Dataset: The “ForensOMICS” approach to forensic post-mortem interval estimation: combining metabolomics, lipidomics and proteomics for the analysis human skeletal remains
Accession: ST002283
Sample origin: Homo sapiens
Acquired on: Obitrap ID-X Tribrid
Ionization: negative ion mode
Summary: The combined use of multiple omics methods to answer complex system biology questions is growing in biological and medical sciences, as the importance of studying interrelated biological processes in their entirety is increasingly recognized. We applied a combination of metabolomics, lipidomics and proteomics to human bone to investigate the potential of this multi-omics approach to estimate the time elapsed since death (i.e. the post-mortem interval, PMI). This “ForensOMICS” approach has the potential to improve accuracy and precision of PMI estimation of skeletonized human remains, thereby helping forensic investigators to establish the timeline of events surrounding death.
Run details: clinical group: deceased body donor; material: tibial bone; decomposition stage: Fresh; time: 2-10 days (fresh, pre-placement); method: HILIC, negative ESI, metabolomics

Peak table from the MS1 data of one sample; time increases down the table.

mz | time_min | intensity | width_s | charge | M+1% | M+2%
377.243 | 0.52 | 2.7e4 | 51 | - | - | -
504.863 | 1.16 | 3.9e4 | 25 | - | - | -
354.029 | 1.40 | 2.8e4 | 9 | - | - | -
536.197 | 1.44 | 3.4e4 | 7 | - | - | -
417.285 | 1.45 | 6.4e4 | 8 | - | - | -
406.269 | 1.46 | 5.3e4 | 9 | - | - | -
369.084 | 1.46 | 3.7e4 | 10 | - | - | -
421.297 | 1.47 | 1.4e5 | 8 | 1 | 29 | -
377.294 | 1.47 | 3.6e4 | 6 | - | - | -
691.534 | 1.48 | 1.3e5 | 6 | 1 | 53 | 21
511.174 | 1.48 | 8.5e4 | 8 | 1 | 44 | 10
527.288 | 1.48 | 5.1e4 | 6 | 1 | 40 | -
730.436 | 1.48 | 5.0e4 | 8 | - | - | -
600.373 | 1.48 | 4.0e4 | 8 | 1 | 59 | -
469.127 | 1.48 | 3.5e4 | 8 | 1 | 37 | -
569.334 | 1.49 | 9.9e4 | 6 | 1 | 43 | 17
405.302 | 1.49 | 8.7e4 | 7 | 1 | 29 | -
421.278 | 1.49 | 5.3e4 | 6 | 1 | 25 | -
377.300 | 1.49 | 5.1e4 | 8 | - | - | -
763.573 | 1.49 | 4.5e4 | 6 | 1 | 68 | -
625.448 | 1.49 | 4.3e4 | 6 | - | - | -
375.256 | 1.49 | 4.0e4 | 6 | - | - | -
641.374 | 1.49 | 4.0e4 | 5 | 1 | 51 | 26
397.087 | 1.49 | 3.9e4 | 9 | - | - | -
422.111 | 1.49 | 3.7e4 | 7 | - | - | -
377.248 | 1.49 | 3.5e4 | 8 | - | - | -
805.621 | 1.49 | 3.4e4 | 5 | 1 | 62 | -
494.150 | 1.49 | 3.1e4 | 6 | - | - | -
683.421 | 1.49 | 3.0e4 | 5 | 1 | 46 | -
494.359 | 1.49 | 2.8e4 | 10 | - | - | -
772.483 | 1.49 | 2.7e4 | 6 | 1 | 56 | -
377.243 | 1.50 | 4.8e4 | 7 | - | - | -
375.208 | 1.50 | 3.2e4 | 5 | - | - | -
379.352 | 1.50 | 3.1e4 | 5 | - | - | -
572.342 | 1.50 | 3.0e4 | 6 | - | - | -
438.287 | 1.52 | 1.3e5 | 5 | 1 | 17 | -
466.301 | 1.52 | 1.2e5 | 7 | 1 | 31 | -
561.301 | 1.52 | 1.1e5 | 4 | 1 | 42 | -
633.340 | 1.52 | 8.0e4 | 5 | 1 | 61 | 25
361.124 | 1.52 | 7.6e4 | 4 | - | - | -
708.525 | 1.52 | 3.8e4 | 6 | 1 | 54 | -
528.164 | 1.52 | 3.7e4 | 5 | - | - | -
438.269 | 1.52 | 2.9e4 | 4 | - | - | -
422.256 | 1.53 | 3.6e4 | 5 | - | - | -
436.308 | 1.53 | 3.0e4 | 7 | - | - | -
489.266 | 1.54 | 4.6e4 | 8 | - | - | -
586.324 | 1.54 | 4.4e4 | 6 | 1 | 39 | -
601.321 | 1.54 | 3.6e4 | 6 | - | - | -
482.331 | 1.55 | 3.8e4 | 7 | - | - | -
432.992 | 1.55 | 3.4e4 | 5 | - | - | -
431.226 | 1.55 | 3.2e4 | 5 | - | - | -
1070.494 | 1.55 | 3.2e4 | 4 | - | - | -
1012.478 | 1.56 | 3.5e4 | 5 | - | - | -
567.276 | 1.56 | 3.3e4 | 4 | - | - | -
470.223 | 1.56 | 3.0e4 | 4 | - | - | -
370.074 | 1.57 | 7.9e4 | 7 | - | - | -
995.471 | 1.57 | 3.3e4 | 4 | - | - | -
407.167 | 1.58 | 8.0e4 | 6 | - | - | -
393.017 | 1.58 | 4.4e4 | 5 | - | - | -
526.286 | 1.58 | 3.9e4 | 4 | - | - | -
1140.520 | 1.58 | 3.3e4 | 4 | - | - | -
974.479 | 1.58 | 2.9e4 | 5 | - | - | -
391.145 | 1.58 | 2.8e4 | 3 | - | - | -
364.966 | 1.59 | 8.4e4 | 4 | - | - | -
487.305 | 1.59 | 7.4e4 | 13 | - | - | -
483.326 | 1.59 | 4.7e4 | 8 | - | - | -
1025.978 | 1.59 | 2.8e4 | 5 | - | - | -
481.329 | 1.60 | 1.3e5 | 8 | - | - | -
386.968 | 1.60 | 1.1e5 | 6 | - | - | -
925.440 | 1.60 | 8.1e4 | 5 | - | - | -
439.282 | 1.60 | 5.8e4 | 6 | 1 | 45 | 53
1069.494 | 1.60 | 5.6e4 | 5 | - | - | -
982.465 | 1.60 | 3.5e4 | 5 | - | - | -
759.521 | 1.60 | 3.1e4 | 7 | - | - | -
579.161 | 1.61 | 4.8e4 | 8 | - | - | -
595.250 | 1.61 | 4.0e4 | 2 | - | - | -
668.361 | 1.61 | 3.9e4 | 6 | - | - | -
771.365 | 1.61 | 3.7e4 | 5 | - | - | -
684.337 | 1.62 | 1.2e5 | 9 | 1 | 47 | -
370.993 | 1.62 | 5.5e4 | 5 | - | - | -
709.359 | 1.62 | 4.4e4 | 2 | - | - | -
517.240 | 1.62 | 3.4e4 | 5 | - | - | -
1028.471 | 1.62 | 3.0e4 | 5 | - | - | -
583.227 | 1.63 | 1.3e5 | 5 | - | - | -
612.298 | 1.63 | 1.3e5 | 12 | - | - | -
645.245 | 1.63 | 1.3e5 | 4 | - | - | -
553.223 | 1.63 | 1.2e5 | 2 | - | - | -
710.312 | 1.63 | 9.5e4 | 6 | - | - | -
535.384 | 1.63 | 9.0e4 | 5 | - | - | -
610.243 | 1.63 | 7.7e4 | 2 | - | - | -
399.237 | 1.63 | 6.8e4 | 5 | - | - | -
891.419 | 1.63 | 5.7e4 | 5 | - | - | -
879.420 | 1.63 | 4.9e4 | 2 | - | - | -
558.247 | 1.63 | 4.5e4 | 6 | - | - | -
660.295 | 1.63 | 4.4e4 | 5 | - | - | -
589.257 | 1.63 | 4.3e4 | 4 | - | - | -
359.206 | 1.63 | 3.5e4 | 3 | - | - | -
441.158 | 1.64 | 1.1e5 | 4 | - | - | -
410.166 | 1.64 | 8.4e4 | 5 | - | - | -
695.335 | 1.64 | 8.4e4 | 6 | - | - | -
